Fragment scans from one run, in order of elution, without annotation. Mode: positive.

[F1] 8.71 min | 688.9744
#mass/charge, Int.
688.976, 39
431.276, 3
421.242, 4
377.217, 5
312.299, 5
311.294, 18
285.271, 6
284.266, 27
283.263, 100
255.231, 7

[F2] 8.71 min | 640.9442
#mass/charge, Int.
640.946, 91
543.398, 5
411.359, 12
369.235, 5
311.291, 6
284.267, 22
283.263, 100
173.152, 6
167.106, 5
147.116, 5

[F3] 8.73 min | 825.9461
#mass/charge, Int.
822.565, 11
341.156, 7
312.299, 22
311.294, 100
289.175, 7
283.263, 28
243.120, 7
227.127, 8
177.113, 14
133.087, 8

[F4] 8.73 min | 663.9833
#mass/charge, Int.
311.295, 2
285.270, 2
284.267, 22
283.264, 100
255.232, 3

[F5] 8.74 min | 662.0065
#mass/charge, Int.
311.293, 3
285.269, 2
284.266, 19
283.264, 100
255.233, 3

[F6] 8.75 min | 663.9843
#mass/charge, Int.
311.295, 3
285.270, 2
284.267, 20
283.264, 100
255.232, 3

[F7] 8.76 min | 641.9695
#mass/charge, Int.
640.453, 4
639.461, 2
377.211, 3
311.295, 4
285.270, 3
284.266, 25
283.264, 100
255.233, 3
211.095, 10
133.086, 3

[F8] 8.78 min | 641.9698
#mass/charge, Int.
639.460, 3
377.214, 2
311.296, 3
285.268, 3
284.266, 24
283.263, 100
211.095, 4

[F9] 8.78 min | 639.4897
#mass/charge, Int.
377.215, 2
311.293, 4
284.266, 20
283.263, 100
211.095, 3

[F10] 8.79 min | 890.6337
#mass/charge, Int.
890.640, 4
888.644, 3
887.647, 5
443.367, 4
339.323, 3
313.296, 7
312.299, 28
311.295, 100
283.264, 4
133.085, 5

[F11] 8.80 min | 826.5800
#mass/charge, Int.
823.591, 10
822.553, 8
377.214, 9
361.182, 8
312.296, 16
311.293, 100
297.279, 13
283.262, 54
177.114, 8
113.058, 9

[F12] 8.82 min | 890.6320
#mass/charge, Int.
890.631, 6
888.639, 4
887.615, 4
421.239, 3
313.303, 4
312.298, 23
311.293, 100
283.262, 4
267.271, 3
177.113, 3

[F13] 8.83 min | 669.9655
#mass/charge, Int.
669.967, 100
668.430, 7
667.969, 5
667.456, 7
666.962, 17
666.460, 10
417.224, 6
387.213, 4
361.237, 7
283.266, 6

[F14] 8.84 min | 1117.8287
#mass/charge, Int.
1117.828, 100
1115.884, 3
1114.875, 8
1113.878, 9
313.301, 5
312.297, 16
311.293, 50
285.271, 6
284.266, 22
283.263, 42

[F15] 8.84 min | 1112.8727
#mass/charge, Int.
1112.873, 22
415.339, 2
355.321, 3
327.291, 3
312.297, 19
311.294, 100
284.266, 17
283.263, 87
281.251, 2

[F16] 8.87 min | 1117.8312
#mass/charge, Int.
1117.831, 100
1115.885, 3
1114.877, 7
1113.877, 9
313.299, 4
312.297, 21
311.294, 39
285.270, 4
284.266, 19
283.264, 38

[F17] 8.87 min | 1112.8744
#mass/charge, Int.
1112.875, 20
355.322, 2
327.289, 2
313.301, 2
312.298, 23
311.295, 92
284.266, 18
283.263, 100

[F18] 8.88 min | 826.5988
#mass/charge, Int.
826.590, 20
825.016, 25
313.273, 28
312.298, 30
311.295, 100
283.262, 67
164.072, 16
151.114, 14
133.086, 21
131.069, 17

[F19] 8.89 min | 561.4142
#mass/charge, Int.
561.414, 100
559.516, 1
559.391, 4
280.158, 1
279.156, 2
277.141, 1
275.126, 4
249.112, 2
121.100, 1
91.054, 1

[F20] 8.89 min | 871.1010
#mass/charge, Int.
871.100, 37
869.546, 7
869.288, 7
869.116, 5
868.620, 6
377.217, 6
313.298, 5
312.298, 30
311.295, 100
283.263, 10

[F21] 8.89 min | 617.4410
#mass/charge, Int.
617.438, 28
615.579, 4
615.428, 5
412.366, 4
411.365, 5
361.235, 4
284.267, 16
283.263, 100
263.162, 4
95.087, 4

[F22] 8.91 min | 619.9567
#mass/charge, Int.
617.440, 4
377.219, 2
311.293, 4
285.269, 2
284.266, 18
283.263, 100
255.232, 2

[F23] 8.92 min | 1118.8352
#mass/charge, Int.
1118.835, 100
1116.889, 3
1115.887, 3
1114.884, 6
313.301, 5
312.299, 15
311.295, 21
285.268, 5
284.266, 14
283.263, 25

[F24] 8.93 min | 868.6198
#mass/charge, Int.
868.621, 3
421.241, 3
377.212, 3
313.300, 3
312.297, 26
311.295, 100
284.266, 2
283.263, 12
133.087, 3

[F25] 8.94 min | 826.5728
#mass/charge, Int.
826.582, 11
824.609, 10
824.532, 9
823.571, 9
377.212, 9
312.298, 26
311.294, 100
284.266, 10
283.264, 37
133.089, 16

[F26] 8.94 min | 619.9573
#mass/charge, Int.
311.294, 3
285.271, 4
284.266, 19
283.263, 100
255.232, 2
239.238, 2
209.079, 2

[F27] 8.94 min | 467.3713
#mass/charge, Int.
467.371, 100
393.337, 10
319.298, 6
215.257, 7
214.224, 6
213.045, 6
181.152, 6
148.012, 6
123.067, 7
97.103, 6

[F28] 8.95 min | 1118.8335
#mass/charge, Int.
1118.833, 100
1115.888, 5
1114.880, 8
1113.871, 3
313.299, 6
312.299, 20
311.294, 26
285.269, 10
284.266, 18
283.264, 28

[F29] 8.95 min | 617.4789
#mass/charge, Int.
615.581, 3
615.449, 2
311.295, 5
285.270, 2
284.266, 17
283.264, 100
255.231, 6
239.235, 2
133.085, 2

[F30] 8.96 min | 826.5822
#mass/charge, Int.
826.584, 16
826.574, 9
825.013, 12
377.216, 18
312.297, 36
311.294, 100
309.276, 8
284.265, 9
283.262, 46
193.156, 8

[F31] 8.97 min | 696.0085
#mass/charge, Int.
693.562, 21
693.500, 21
312.297, 23
311.294, 96
283.263, 66
231.194, 21
214.155, 22
173.154, 100
117.093, 36
115.113, 43

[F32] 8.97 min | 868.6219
#mass/charge, Int.
868.618, 4
515.326, 2
377.215, 3
313.299, 4
312.298, 32
311.295, 100
284.264, 2
283.263, 17
177.113, 3
133.086, 4

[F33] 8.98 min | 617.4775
#mass/charge, Int.
615.580, 6
615.458, 3
361.234, 3
359.219, 6
311.293, 5
284.268, 17
283.264, 100
255.232, 4

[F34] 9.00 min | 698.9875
#mass/charge, Int.
698.987, 100
543.393, 5
429.280, 5
417.226, 4
312.296, 6
311.295, 18
284.267, 3
283.261, 14
173.153, 10
115.112, 4

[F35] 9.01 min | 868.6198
#mass/charge, Int.
868.620, 4
377.213, 3
313.301, 4
312.297, 23
311.294, 100
284.266, 4
283.263, 16
177.113, 2

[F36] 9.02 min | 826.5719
#mass/charge, Int.
826.571, 26
421.239, 9
377.210, 7
312.298, 37
311.294, 100
309.276, 7
284.261, 7
283.263, 37
177.114, 6
107.084, 8

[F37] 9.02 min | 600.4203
#mass/charge, Int.
600.421, 67
413.369, 7
412.365, 11
411.361, 40
377.214, 5
318.175, 22
317.172, 100
311.293, 6
284.267, 12
283.262, 61

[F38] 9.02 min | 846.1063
#mass/charge, Int.
846.105, 3
843.562, 3
377.214, 3
313.300, 4
312.297, 21
311.295, 100
283.263, 10
133.087, 2

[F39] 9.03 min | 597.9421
#mass/charge, Int.
412.364, 17
411.362, 54
317.173, 28
316.163, 5
311.297, 4
284.266, 21
283.263, 100
195.101, 10
183.102, 4
109.105, 4

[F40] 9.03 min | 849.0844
#mass/charge, Int.
849.086, 32
847.027, 3
846.605, 7
846.101, 3
421.242, 3
377.215, 4
313.302, 3
312.297, 30
311.294, 100
283.264, 8

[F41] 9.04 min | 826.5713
#mass/charge, Int.
826.570, 25
824.593, 6
487.304, 4
421.236, 6
377.214, 4
313.299, 7
312.298, 32
311.294, 100
284.262, 5
283.264, 5

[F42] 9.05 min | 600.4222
#mass/charge, Int.
600.422, 22
413.367, 8
412.365, 31
411.363, 100
318.176, 11
317.172, 45
311.295, 2
284.267, 5
283.264, 22
109.101, 3

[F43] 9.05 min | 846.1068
#mass/charge, Int.
846.103, 2
377.212, 2
313.300, 2
312.298, 19
311.295, 100
283.264, 5
133.086, 3

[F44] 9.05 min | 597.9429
#mass/charge, Int.
413.369, 3
412.366, 27
411.363, 100
317.173, 31
315.159, 4
284.268, 5
283.263, 24
195.100, 3
183.101, 5
167.106, 3

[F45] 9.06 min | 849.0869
#mass/charge, Int.
849.086, 33
847.107, 3
846.605, 6
846.106, 4
421.243, 2
377.216, 3
313.300, 4
312.299, 22
311.295, 100
283.264, 4

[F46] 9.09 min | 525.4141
#mass/charge, Int.
525.413, 100
523.607, 4
522.596, 5
452.370, 7
451.378, 15
393.325, 4
243.135, 6
243.104, 3
196.104, 4
190.064, 3

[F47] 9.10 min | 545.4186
#mass/charge, Int.
545.415, 55
283.264, 5
264.167, 13
263.162, 62
262.150, 5
261.146, 14
251.123, 7
234.120, 11
233.114, 100
217.121, 6

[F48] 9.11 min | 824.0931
#mass/charge, Int.
824.092, 3
421.245, 3
377.214, 2
312.298, 27
311.295, 100
283.263, 2
267.268, 2
133.086, 3

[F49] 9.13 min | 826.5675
#mass/charge, Int.
826.568, 32
824.594, 3
824.085, 3
421.237, 2
313.300, 3
312.297, 24
311.294, 100

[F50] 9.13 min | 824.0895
#mass/charge, Int.
824.089, 3
313.301, 3
312.297, 20
311.294, 100
283.263, 2
133.086, 2

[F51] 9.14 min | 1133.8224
#mass/charge, Int.
1133.824, 100
1131.879, 3
1130.870, 9
1129.870, 12
1128.855, 5
327.288, 3
311.294, 4
285.268, 7
284.266, 42
283.263, 100

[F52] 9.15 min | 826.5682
#mass/charge, Int.
826.568, 39
824.589, 4
824.092, 4
421.243, 4
377.213, 3
313.299, 4
312.296, 27
311.293, 100
283.263, 3

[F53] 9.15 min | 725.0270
#mass/charge, Int.
377.216, 19
312.295, 20
311.294, 81
284.267, 35
283.262, 100
262.253, 19
227.199, 27
174.158, 19
173.154, 61
117.092, 23

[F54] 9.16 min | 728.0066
#mass/charge, Int.
728.007, 100
726.482, 7
725.588, 15
417.224, 5
312.298, 5
311.293, 22
284.267, 6
283.262, 16
262.251, 7
173.153, 6

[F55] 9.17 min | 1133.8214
#mass/charge, Int.
1133.823, 87
1131.875, 3
1130.873, 10
1129.867, 13
327.283, 3
311.292, 7
285.269, 11
284.266, 41
283.262, 100
255.231, 5

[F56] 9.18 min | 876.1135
#mass/charge, Int.
876.113, 8
873.631, 4
377.212, 4
313.301, 4
312.296, 21
311.294, 100
284.267, 22
283.263, 83
177.113, 3
133.087, 5

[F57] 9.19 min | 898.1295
#mass/charge, Int.
898.125, 4
895.654, 5
312.298, 20
311.294, 100
284.265, 15
283.263, 76
177.112, 6
133.085, 7
117.091, 5
87.045, 6

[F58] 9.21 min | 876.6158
#mass/charge, Int.
876.617, 11
377.212, 5
333.188, 4
313.301, 3
312.297, 24
311.294, 100
284.265, 20
283.263, 86
177.112, 2
133.086, 5

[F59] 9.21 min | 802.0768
#mass/charge, Int.
377.211, 2
313.300, 3
312.297, 25
311.294, 100
133.085, 3

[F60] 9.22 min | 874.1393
#mass/charge, Int.
871.615, 3
421.239, 3
377.214, 5
313.299, 3
312.296, 21
311.294, 100
284.266, 18
283.263, 86
177.112, 3
133.086, 5

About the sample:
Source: Homo sapiens
Acquired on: maXis
Study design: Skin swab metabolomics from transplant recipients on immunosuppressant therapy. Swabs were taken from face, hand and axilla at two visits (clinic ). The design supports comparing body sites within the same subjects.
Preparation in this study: Skin sampled with 50% ethanol-soaked cotton swabs, extracted with 100% methanol, internal standards sulfamethizole and sulfachloropyridazine; reverse-phase C18 LC-MS, ESI positive, maXis Impact HD.
Run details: clinical group: transplant recipients, chronic illness; treatment: immunosuppressant therapy after organ transplant; method: reverse phase C18, ESI positive, maXis Impact HD; extract: methanol 100%
Dataset: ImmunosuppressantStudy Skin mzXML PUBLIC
